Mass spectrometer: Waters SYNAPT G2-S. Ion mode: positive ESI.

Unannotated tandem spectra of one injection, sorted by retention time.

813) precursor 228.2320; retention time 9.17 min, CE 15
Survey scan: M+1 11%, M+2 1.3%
103.963 (78), 132.068 (78), 136.045 (65), 141.067 (54), 142.086 (100), 147.096 (97), 148.085 (54), 171.152 (46)

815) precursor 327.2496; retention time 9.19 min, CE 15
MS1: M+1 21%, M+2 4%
165.877 (72), 171.080 (100), 176.853 (72), 187.112 (81), 216.887 (50), 230.082 (61), 230.151 (78), 253.145 (78), 255.123 (75), 285.205 (100)

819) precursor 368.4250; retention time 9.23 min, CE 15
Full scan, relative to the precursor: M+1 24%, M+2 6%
109.101 (1), 119.087 (1), 143.913 (1), 161.129 (1), 215.182 (2), 228.989 (1), 304.778 (2), 327.078 (2), 333.949 (2), 368.424 (100)

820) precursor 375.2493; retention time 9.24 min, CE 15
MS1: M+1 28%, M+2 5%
176.873 (7), 184.891 (13), 250.101 (7), 283.021 (10), 302.189 (9), 302.317 (7), 327.348 (11), 333.239 (12), 337.189 (19), 375.248 (100)

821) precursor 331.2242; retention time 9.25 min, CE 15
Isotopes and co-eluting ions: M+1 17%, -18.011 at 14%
104.061 (89), 129.072 (74), 135.043 (74), 145.969 (81), 161.132 (100), 211.981 (74), 219.000 (93), 253.100 (93), 274.844 (81), 296.940 (93)

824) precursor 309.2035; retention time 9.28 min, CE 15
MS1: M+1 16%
169.078 (74), 192.970 (89), 209.114 (89), 241.984 (76), 250.768 (76), 262.755 (87), 263.936 (100), 274.949 (93), 287.914 (85), 297.959 (76)

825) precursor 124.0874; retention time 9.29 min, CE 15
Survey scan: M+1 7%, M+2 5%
107.941 (32), 109.060 (33), 124.084 (20), 124.089 (100)

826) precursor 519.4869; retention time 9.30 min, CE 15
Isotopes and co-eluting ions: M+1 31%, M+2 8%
122.923 (18), 184.890 (27), 202.890 (32), 216.838 (18), 223.078 (31), 281.051 (23), 446.400 (72), 462.247 (31), 463.341 (22), 519.489 (100)

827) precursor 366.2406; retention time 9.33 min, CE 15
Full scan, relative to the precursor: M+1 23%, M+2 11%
118.066 (40), 130.065 (75), 184.883 (52), 240.060 (85), 288.237 (75), 305.097 (35), 323.098 (35), 324.334 (100), 325.217 (45), 327.961 (38)

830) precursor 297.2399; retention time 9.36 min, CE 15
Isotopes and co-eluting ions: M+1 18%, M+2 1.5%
103.852 (26), 133.101 (28), 189.060 (23), 193.996 (25), 222.999 (26), 232.858 (33), 280.713 (26), 286.219 (42), 290.720 (30), 297.238 (100)

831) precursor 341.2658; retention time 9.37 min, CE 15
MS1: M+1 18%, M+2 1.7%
128.079 (5), 184.981 (4), 195.103 (3), 214.057 (3), 217.195 (4), 273.173 (3), 274.012 (4), 281.892 (5), 288.841 (4), 341.265 (100)

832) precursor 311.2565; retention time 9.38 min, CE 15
123.120 (24), 141.072 (24), 159.088 (40), 163.107 (29), 167.067 (33), 181.063 (28), 182.112 (31), 199.133 (26), 296.164 (25), 311.256 (100)

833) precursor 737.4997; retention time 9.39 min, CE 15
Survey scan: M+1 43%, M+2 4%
235.019 (56), 261.220 (51), 317.879 (37), 327.101 (40), 362.763 (40), 410.477 (51), 502.696 (35), 593.417 (43), 614.354 (36), 737.506 (100)

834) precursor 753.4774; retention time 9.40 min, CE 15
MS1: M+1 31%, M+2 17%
380.800 (60), 382.765 (62), 443.101 (92), 465.271 (63), 477.136 (57), 492.710 (57), 655.275 (63), 662.620 (75), 663.360 (50), 687.225 (100)

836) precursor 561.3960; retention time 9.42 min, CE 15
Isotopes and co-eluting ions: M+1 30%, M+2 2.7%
181.967 (1), 238.734 (1), 258.761 (1), 268.853 (1), 288.216 (1), 306.870 (1), 382.956 (1), 466.813 (1), 525.344 (1), 561.395 (100)

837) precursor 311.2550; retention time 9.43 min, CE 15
105.070 (41), 138.069 (36), 147.071 (30), 149.023 (33), 172.098 (38), 195.082 (32), 202.100 (31), 267.004 (58), 272.148 (34), 311.254 (100)

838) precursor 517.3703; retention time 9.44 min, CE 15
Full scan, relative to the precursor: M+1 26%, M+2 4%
187.049 (1), 202.887 (1), 257.956 (1), 324.699 (1), 343.219 (1), 404.224 (1), 423.302 (1), 437.297 (1), 513.540 (1), 517.370 (100)

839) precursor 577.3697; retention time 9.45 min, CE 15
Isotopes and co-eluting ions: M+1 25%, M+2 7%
136.030 (38), 216.838 (42), 320.806 (39), 347.769 (100), 351.218 (52), 352.194 (36), 394.707 (40), 435.266 (38), 508.899 (42), 577.367 (38)

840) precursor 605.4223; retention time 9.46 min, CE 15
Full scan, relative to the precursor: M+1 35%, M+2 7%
179.041 (26), 186.915 (29), 297.239 (100), 300.966 (35), 336.846 (45), 436.279 (21), 472.651 (24), 558.004 (24), 592.584 (22), 605.420 (77)

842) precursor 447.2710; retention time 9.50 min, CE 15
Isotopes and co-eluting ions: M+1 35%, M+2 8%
185.198 (3), 201.798 (3), 210.894 (3), 263.192 (3), 284.072 (4), 295.036 (3), 354.011 (3), 408.206 (3), 437.364 (3), 447.272 (100)

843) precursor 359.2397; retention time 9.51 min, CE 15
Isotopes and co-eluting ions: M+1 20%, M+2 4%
119.084 (8), 139.072 (5), 190.964 (4), 224.951 (6), 276.227 (4), 304.297 (13), 313.812 (7), 321.029 (5), 348.936 (5), 359.240 (100)

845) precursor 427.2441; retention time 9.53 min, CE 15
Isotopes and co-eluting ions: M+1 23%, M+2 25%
167.103 (7), 167.109 (12), 167.115 (9), 249.801 (9), 266.905 (9), 301.134 (13), 302.151 (12), 311.295 (31), 321.217 (11), 427.247 (100)

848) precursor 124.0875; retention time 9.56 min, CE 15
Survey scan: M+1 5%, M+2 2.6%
100.959 (82), 104.882 (54), 105.098 (54), 107.084 (82), 115.099 (89), 119.043 (82), 119.057 (86), 120.084 (100), 124.084 (68)

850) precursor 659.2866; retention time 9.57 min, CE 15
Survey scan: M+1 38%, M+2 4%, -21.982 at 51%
158.965 (64), 332.737 (45), 351.017 (41), 362.767 (38), 419.853 (51), 503.299 (48), 507.742 (40), 578.778 (45), 635.621 (41), 659.280 (100)

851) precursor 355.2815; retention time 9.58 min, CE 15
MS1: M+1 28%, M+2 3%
139.079 (5), 145.103 (4), 203.161 (4), 210.935 (8), 220.080 (4), 227.134 (4), 271.093 (3), 289.755 (3), 312.995 (5), 355.282 (100)

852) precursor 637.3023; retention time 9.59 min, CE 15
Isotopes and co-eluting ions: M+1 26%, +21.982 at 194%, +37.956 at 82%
255.230 (3), 255.236 (4), 266.842 (2), 283.263 (100), 310.309 (2), 311.295 (12), 572.921 (2), 576.934 (2), 581.239 (5), 637.300 (3)

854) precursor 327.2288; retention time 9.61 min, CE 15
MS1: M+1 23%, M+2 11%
110.054 (55), 158.978 (60), 181.843 (55), 215.128 (55), 222.012 (49), 242.295 (66), 274.760 (57), 288.076 (54), 300.703 (81), 310.825 (100)

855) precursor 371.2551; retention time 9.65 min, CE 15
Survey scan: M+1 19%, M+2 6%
129.070 (100), 206.154 (56), 234.977 (82), 253.108 (56), 291.272 (53), 293.903 (74), 299.168 (76), 328.263 (71), 344.052 (76), 355.086 (62)

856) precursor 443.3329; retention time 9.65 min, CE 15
114.890 (4), 157.099 (4), 167.050 (5), 182.897 (4), 189.128 (6), 315.695 (8), 340.149 (4), 359.366 (6), 412.385 (10), 443.334 (100)

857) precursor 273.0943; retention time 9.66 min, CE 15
136.075 (28), 141.103 (51), 143.062 (35), 145.077 (43), 172.081 (35), 172.120 (33), 188.142 (28), 191.103 (36), 199.061 (29), 273.095 (100)

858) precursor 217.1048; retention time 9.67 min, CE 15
116.065 (73), 149.083 (48), 161.108 (38), 173.122 (58), 176.078 (67), 176.090 (58), 176.117 (44), 178.134 (65), 191.093 (88), 217.105 (100)

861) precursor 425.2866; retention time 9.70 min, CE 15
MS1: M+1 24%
208.066 (4), 224.095 (3), 270.912 (3), 275.104 (4), 302.143 (4), 310.970 (9), 315.118 (8), 377.246 (4), 409.226 (5), 425.286 (100)

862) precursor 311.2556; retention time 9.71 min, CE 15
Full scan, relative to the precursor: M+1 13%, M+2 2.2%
107.076 (26), 130.043 (42), 142.078 (27), 184.887 (29), 242.229 (32), 243.170 (31), 253.145 (27), 270.708 (40), 307.018 (27), 311.258 (100)

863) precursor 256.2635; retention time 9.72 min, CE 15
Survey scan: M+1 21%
100.076 (11), 130.120 (10), 149.087 (23), 171.072 (16), 174.091 (10), 177.115 (10), 188.106 (14), 242.106 (14), 245.844 (11), 256.263 (100)

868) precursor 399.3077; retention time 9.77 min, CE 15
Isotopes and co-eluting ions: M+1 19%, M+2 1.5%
107.085 (15), 163.057 (19), 205.080 (17), 267.096 (17), 283.264 (100), 289.261 (17), 291.122 (15), 355.151 (16), 356.294 (26), 399.302 (36)

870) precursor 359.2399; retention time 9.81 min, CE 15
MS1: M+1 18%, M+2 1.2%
150.071 (6), 184.891 (3), 200.095 (4), 244.134 (4), 255.155 (3), 258.102 (5), 313.194 (3), 341.149 (5), 342.088 (3), 359.239 (100)

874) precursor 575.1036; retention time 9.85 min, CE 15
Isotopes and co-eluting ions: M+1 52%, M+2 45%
109.104 (92), 218.835 (51), 234.982 (56), 347.146 (54), 373.227 (62), 394.778 (48), 428.300 (52), 434.196 (51), 548.713 (48), 552.686 (100)

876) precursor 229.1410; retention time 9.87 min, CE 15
100.958 (97), 109.104 (56), 142.177 (56), 148.088 (54), 158.138 (54), 162.124 (54), 163.080 (100), 174.131 (62), 175.095 (59), 199.057 (54)

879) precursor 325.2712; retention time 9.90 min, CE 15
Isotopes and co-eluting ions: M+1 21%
123.095 (45), 146.065 (24), 174.868 (43), 186.222 (100), 187.223 (31), 195.103 (24), 202.859 (24), 226.216 (24), 293.169 (28), 325.267 (49)

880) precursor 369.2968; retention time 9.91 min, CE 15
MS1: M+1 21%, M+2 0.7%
136.024 (9), 232.812 (17), 242.209 (18), 255.058 (9), 263.163 (12), 274.115 (11), 310.731 (9), 317.830 (10), 327.895 (14), 369.297 (100)

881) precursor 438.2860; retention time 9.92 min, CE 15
110.105 (55), 127.078 (100), 132.077 (60), 217.112 (67), 218.829 (57), 218.839 (67), 327.072 (57), 337.165 (86), 395.005 (48), 431.091 (48)

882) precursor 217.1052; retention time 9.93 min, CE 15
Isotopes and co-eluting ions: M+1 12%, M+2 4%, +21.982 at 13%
128.059 (37), 130.075 (36), 140.017 (43), 145.041 (39), 146.085 (100), 159.037 (55), 162.104 (40), 172.086 (56), 205.082 (44), 217.105 (52)

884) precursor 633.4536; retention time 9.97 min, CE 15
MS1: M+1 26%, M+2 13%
107.045 (2), 148.106 (2), 312.231 (2), 364.313 (3), 378.362 (2), 471.378 (2), 525.194 (2), 530.135 (2), 573.100 (3), 633.455 (100)

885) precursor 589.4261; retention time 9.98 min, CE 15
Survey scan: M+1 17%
170.945 (1), 249.956 (1), 349.356 (1), 365.655 (1), 447.098 (1), 506.698 (1), 540.034 (1), 549.300 (1), 567.187 (1), 589.425 (100)

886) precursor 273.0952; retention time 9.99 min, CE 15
114.024 (54), 115.062 (59), 148.114 (69), 149.097 (90), 159.100 (49), 188.069 (87), 189.144 (100), 191.094 (64), 214.067 (82), 267.174 (74)

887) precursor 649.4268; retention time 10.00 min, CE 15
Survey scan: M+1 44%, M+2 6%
192.778 (34), 226.961 (38), 237.103 (62), 280.885 (43), 320.862 (78), 463.221 (100), 519.186 (39), 550.584 (44), 559.226 (39), 649.417 (55)

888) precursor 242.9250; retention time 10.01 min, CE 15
137.110 (94), 150.070 (83), 158.097 (74), 163.099 (57), 168.058 (86), 173.122 (63), 203.133 (100), 204.134 (65), 224.118 (86), 230.168 (83)

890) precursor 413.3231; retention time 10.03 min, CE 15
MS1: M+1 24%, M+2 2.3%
116.937 (2), 135.002 (2), 174.132 (2), 228.780 (2), 237.172 (2), 290.700 (5), 310.386 (2), 359.739 (2), 379.219 (2), 413.324 (100)

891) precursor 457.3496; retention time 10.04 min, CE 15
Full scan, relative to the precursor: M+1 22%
133.952 (5), 151.956 (6), 184.888 (8), 202.884 (7), 262.069 (4), 284.005 (5), 295.926 (4), 426.682 (5), 427.741 (5), 457.350 (100)

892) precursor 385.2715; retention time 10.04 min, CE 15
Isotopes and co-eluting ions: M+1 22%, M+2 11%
112.896 (57), 164.929 (43), 183.151 (43), 184.880 (86), 184.888 (64), 238.249 (54), 252.884 (66), 279.058 (100), 320.232 (57), 367.332 (57)

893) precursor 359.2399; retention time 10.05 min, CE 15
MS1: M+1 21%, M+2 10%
156.045 (7), 188.051 (4), 235.051 (4), 249.065 (8), 253.055 (5), 273.216 (4), 280.076 (6), 301.788 (6), 357.059 (4), 359.240 (100)

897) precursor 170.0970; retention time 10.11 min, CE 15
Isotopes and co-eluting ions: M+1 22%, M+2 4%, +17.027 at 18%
115.055 (78), 131.074 (34), 143.088 (34), 144.080 (32), 151.065 (75), 152.063 (45), 153.070 (49), 155.089 (29), 158.094 (49), 170.099 (100)

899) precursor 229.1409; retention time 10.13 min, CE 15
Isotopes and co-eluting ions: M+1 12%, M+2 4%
111.079 (70), 145.075 (50), 147.089 (46), 149.082 (63), 161.083 (48), 174.126 (43), 189.088 (43), 189.118 (100), 213.066 (67), 229.140 (71)

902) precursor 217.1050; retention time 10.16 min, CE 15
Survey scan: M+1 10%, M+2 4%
130.877 (75), 132.067 (60), 136.021 (68), 147.041 (67), 148.089 (86), 160.115 (65), 161.941 (96), 177.885 (68), 189.049 (75), 204.084 (100)

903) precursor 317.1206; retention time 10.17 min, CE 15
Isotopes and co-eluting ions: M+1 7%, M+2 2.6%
110.083 (24), 149.113 (25), 179.874 (22), 180.895 (28), 185.016 (35), 199.139 (54), 202.993 (22), 262.279 (22), 302.252 (23), 317.124 (100)

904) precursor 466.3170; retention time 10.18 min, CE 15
165.156 (48), 232.898 (32), 243.015 (33), 291.121 (37), 295.132 (27), 313.154 (27), 325.193 (31), 399.204 (100), 421.915 (36), 466.317 (38)

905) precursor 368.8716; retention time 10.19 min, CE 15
117.067 (50), 148.078 (40), 177.059 (40), 187.076 (40), 199.060 (44), 228.064 (42), 230.108 (52), 249.882 (76), 329.202 (100), 340.269 (78)

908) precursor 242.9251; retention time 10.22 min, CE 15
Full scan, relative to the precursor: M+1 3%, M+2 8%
118.977 (49), 120.068 (47), 123.083 (100), 124.086 (75), 126.061 (71), 154.150 (54), 215.119 (56), 228.744 (52), 232.186 (89), 240.867 (57)

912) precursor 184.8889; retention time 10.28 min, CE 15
104.052 (100), 140.118 (44), 142.064 (34), 152.059 (78), 157.063 (53), 166.055 (34)

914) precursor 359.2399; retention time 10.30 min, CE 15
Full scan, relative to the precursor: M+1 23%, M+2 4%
157.183 (10), 168.129 (10), 225.185 (11), 227.789 (10), 243.949 (11), 293.731 (9), 312.097 (9), 317.974 (10), 359.238 (100), 359.245 (77)

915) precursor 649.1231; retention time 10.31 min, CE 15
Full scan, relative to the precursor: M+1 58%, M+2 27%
106.950 (66), 242.923 (100), 268.959 (61), 308.889 (52), 310.792 (52), 321.699 (64), 338.039 (52), 388.835 (71), 483.085 (93), 649.127 (80)

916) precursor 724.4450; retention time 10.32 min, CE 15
216.838 (16), 264.102 (22), 310.944 (16), 351.881 (16), 501.859 (20), 557.173 (22), 598.534 (16), 666.057 (16), 692.445 (33), 724.440 (100)

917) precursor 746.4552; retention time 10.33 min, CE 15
122.922 (98), 258.163 (58), 340.756 (62), 389.663 (86), 455.206 (60), 543.976 (70), 551.084 (86), 640.466 (100), 656.757 (78), 666.302 (76)

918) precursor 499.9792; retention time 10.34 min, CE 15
114.894 (23), 154.969 (31), 158.966 (35), 204.063 (44), 295.814 (55), 390.287 (23), 432.174 (23), 482.456 (100)

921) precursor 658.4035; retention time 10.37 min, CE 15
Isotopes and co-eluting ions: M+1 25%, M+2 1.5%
106.950 (23), 159.113 (23), 208.791 (29), 375.963 (21), 386.326 (31), 574.660 (29), 594.214 (22), 628.440 (23), 636.950 (29), 658.401 (100)

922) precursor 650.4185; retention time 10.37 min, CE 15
174.941 (35), 186.909 (14), 239.999 (21), 242.927 (59), 312.318 (17), 318.765 (32), 370.429 (27), 551.539 (14), 609.368 (18), 650.416 (100)

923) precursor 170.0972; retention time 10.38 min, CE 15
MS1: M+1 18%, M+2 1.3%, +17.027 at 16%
112.096 (11), 132.055 (14), 143.088 (32), 145.063 (13), 146.070 (21), 152.061 (47), 153.069 (22), 158.102 (21), 159.095 (13), 170.095 (100)

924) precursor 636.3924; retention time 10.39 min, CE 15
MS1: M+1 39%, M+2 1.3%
112.898 (55), 318.756 (37), 318.793 (46), 369.408 (51), 427.207 (58), 477.860 (46), 495.134 (54), 516.222 (42), 546.081 (45), 592.005 (100)

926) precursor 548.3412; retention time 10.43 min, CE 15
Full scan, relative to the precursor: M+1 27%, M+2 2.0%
216.836 (13), 250.998 (14), 260.974 (16), 282.958 (18), 314.848 (16), 335.748 (16), 496.780 (13), 535.035 (16), 543.797 (19), 548.341 (100)

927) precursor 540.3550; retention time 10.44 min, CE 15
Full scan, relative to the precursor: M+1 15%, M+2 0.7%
237.941 (4), 413.117 (4), 414.865 (4), 415.093 (7), 421.380 (4), 423.239 (6), 430.864 (4), 446.075 (5), 515.055 (5), 540.353 (100)

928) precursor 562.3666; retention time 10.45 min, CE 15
122.923 (62), 216.834 (80), 282.121 (69), 309.174 (54), 326.957 (69), 351.159 (69), 387.036 (61), 430.274 (57), 449.512 (54), 519.335 (100)

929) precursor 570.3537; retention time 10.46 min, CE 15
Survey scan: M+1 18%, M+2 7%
185.883 (34), 216.834 (34), 227.094 (32), 227.205 (100), 283.877 (54), 284.847 (46), 326.713 (58), 387.234 (49), 427.665 (46), 446.848 (37)

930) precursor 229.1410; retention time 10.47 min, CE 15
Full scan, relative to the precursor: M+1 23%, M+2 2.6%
105.072 (62), 117.060 (51), 118.065 (68), 121.078 (51), 148.088 (62), 160.089 (49), 162.110 (60), 163.086 (99), 174.123 (53), 174.128 (100)

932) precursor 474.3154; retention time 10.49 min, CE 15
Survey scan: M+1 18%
111.932 (17), 240.788 (19), 287.711 (21), 344.216 (21), 352.100 (18), 386.475 (18), 391.452 (19), 402.067 (18), 411.182 (21), 474.316 (100)

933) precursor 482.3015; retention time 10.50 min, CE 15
136.995 (57), 195.003 (100), 218.987 (65), 247.027 (54), 272.722 (77), 315.190 (52), 341.282 (56), 434.714 (67), 462.461 (75), 468.384 (60)

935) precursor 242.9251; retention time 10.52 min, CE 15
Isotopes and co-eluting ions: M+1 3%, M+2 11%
103.051 (67), 118.973 (73), 119.072 (60), 163.121 (100), 184.980 (85), 199.119 (61), 201.104 (100), 201.200 (58), 206.118 (58), 215.101 (73)

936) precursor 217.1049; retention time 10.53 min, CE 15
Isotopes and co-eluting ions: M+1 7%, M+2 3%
115.054 (100), 123.052 (46), 123.091 (73), 134.081 (71), 141.070 (46), 160.101 (55), 164.119 (49), 172.075 (54), 174.104 (61), 193.130 (73)

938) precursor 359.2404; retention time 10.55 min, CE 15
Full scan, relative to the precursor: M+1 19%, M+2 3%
150.093 (10), 184.939 (11), 266.065 (11), 292.859 (9), 293.201 (12), 322.723 (9), 329.789 (11), 333.796 (11), 346.250 (11), 359.239 (100)

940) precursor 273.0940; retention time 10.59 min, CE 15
128.049 (42), 134.071 (59), 150.073 (36), 163.112 (35), 182.093 (33), 187.067 (38), 192.117 (36), 201.110 (45), 214.158 (61), 233.135 (100)

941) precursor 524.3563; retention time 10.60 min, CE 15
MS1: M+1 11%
122.924 (25), 205.819 (25), 218.860 (27), 340.851 (27), 429.260 (36), 442.791 (35), 456.066 (38), 459.201 (27), 524.359 (100)

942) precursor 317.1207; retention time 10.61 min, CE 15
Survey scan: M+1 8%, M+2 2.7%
132.099 (23), 188.049 (23), 190.948 (24), 191.168 (23), 200.113 (27), 205.135 (46), 237.111 (21), 280.177 (42), 302.247 (49), 317.118 (100)

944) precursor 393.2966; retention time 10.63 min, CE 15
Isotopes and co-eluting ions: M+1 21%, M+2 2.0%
110.017 (23), 131.122 (21), 179.815 (23), 189.128 (28), 209.808 (21), 233.842 (25), 245.817 (21), 281.177 (21), 296.147 (26), 393.300 (100)

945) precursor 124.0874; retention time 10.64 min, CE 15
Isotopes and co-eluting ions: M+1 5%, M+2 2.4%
101.790 (39), 124.086 (100)

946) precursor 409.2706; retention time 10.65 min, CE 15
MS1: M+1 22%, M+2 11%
116.134 (34), 157.100 (28), 158.027 (40), 191.009 (100), 216.835 (33), 227.046 (28), 298.168 (40), 298.708 (45), 326.352 (49), 331.041 (30)

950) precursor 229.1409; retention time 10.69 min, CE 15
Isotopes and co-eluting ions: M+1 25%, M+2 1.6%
114.141 (33), 119.971 (35), 124.897 (38), 133.138 (35), 144.961 (38), 150.076 (52), 167.203 (100), 206.113 (76), 223.842 (59), 229.140 (36)

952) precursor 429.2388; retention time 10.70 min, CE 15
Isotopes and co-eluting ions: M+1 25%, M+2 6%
121.086 (26), 170.939 (23), 199.163 (27), 202.097 (29), 228.926 (31), 311.293 (100), 312.297 (32), 383.825 (27), 392.039 (28), 406.254 (26)

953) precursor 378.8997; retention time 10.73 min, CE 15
105.024 (54), 106.051 (100), 106.950 (43), 240.904 (49), 261.210 (62), 308.168 (70), 309.201 (51), 317.739 (43)

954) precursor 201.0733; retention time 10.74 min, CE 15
116.038 (44), 120.066 (44), 121.076 (42), 128.167 (42), 144.072 (96), 144.083 (64), 153.084 (100), 163.124 (38), 186.127 (58), 187.077 (38)

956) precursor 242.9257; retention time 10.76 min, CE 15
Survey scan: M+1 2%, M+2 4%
107.060 (58), 135.856 (62), 144.079 (88), 147.093 (100), 158.093 (62), 159.052 (69), 178.911 (83), 222.050 (65), 225.009 (67), 228.946 (79)

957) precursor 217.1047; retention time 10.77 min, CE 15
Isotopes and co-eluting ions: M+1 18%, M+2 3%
117.056 (57), 132.082 (53), 135.093 (63), 151.033 (57), 176.117 (88), 176.153 (65), 177.045 (73), 177.112 (59), 202.138 (63), 211.761 (100)

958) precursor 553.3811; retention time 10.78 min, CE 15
114.895 (9), 210.935 (10), 262.819 (10), 278.731 (12), 291.122 (10), 299.282 (11), 316.770 (9), 433.405 (14), 511.316 (11), 553.379 (100)

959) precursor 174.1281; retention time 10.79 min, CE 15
116.050 (72), 121.089 (63), 132.086 (44), 142.077 (69), 143.061 (47), 145.092 (62), 146.076 (60), 157.104 (47), 174.126 (42), 174.132 (100)

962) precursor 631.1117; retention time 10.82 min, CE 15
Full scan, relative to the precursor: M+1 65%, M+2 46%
242.930 (14), 248.882 (11), 389.340 (16), 412.658 (11), 450.197 (13), 544.896 (15), 557.837 (12), 563.275 (22), 620.488 (14), 631.112 (100)

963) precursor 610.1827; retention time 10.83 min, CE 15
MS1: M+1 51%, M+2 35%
147.067 (13), 207.031 (11), 221.082 (11), 221.087 (43), 267.000 (58), 281.052 (47), 355.069 (100), 356.069 (19), 357.068 (20), 400.987 (10)

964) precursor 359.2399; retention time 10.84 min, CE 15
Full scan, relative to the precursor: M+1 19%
146.070 (4), 184.883 (9), 198.152 (4), 268.301 (4), 273.207 (5), 282.068 (6), 308.156 (4), 314.209 (5), 326.703 (5), 359.240 (100)

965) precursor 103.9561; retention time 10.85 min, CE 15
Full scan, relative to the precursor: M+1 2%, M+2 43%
104.108 (100)

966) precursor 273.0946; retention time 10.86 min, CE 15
109.099 (55), 111.081 (64), 122.927 (45), 147.074 (67), 150.105 (45), 151.085 (86), 179.175 (100), 197.133 (67), 234.162 (76), 273.095 (57)

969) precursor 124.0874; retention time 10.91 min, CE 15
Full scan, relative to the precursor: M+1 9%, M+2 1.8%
124.075 (24), 124.089 (100)

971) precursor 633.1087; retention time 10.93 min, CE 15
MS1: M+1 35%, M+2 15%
262.865 (23), 298.142 (22), 357.079 (25), 484.059 (56), 487.388 (24), 538.575 (22), 544.393 (33), 555.233 (30), 567.247 (27), 633.104 (100)

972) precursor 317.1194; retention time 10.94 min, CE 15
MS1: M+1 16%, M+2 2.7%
135.930 (31), 184.891 (26), 193.060 (28), 203.106 (29), 229.244 (43), 242.073 (47), 317.121 (100)
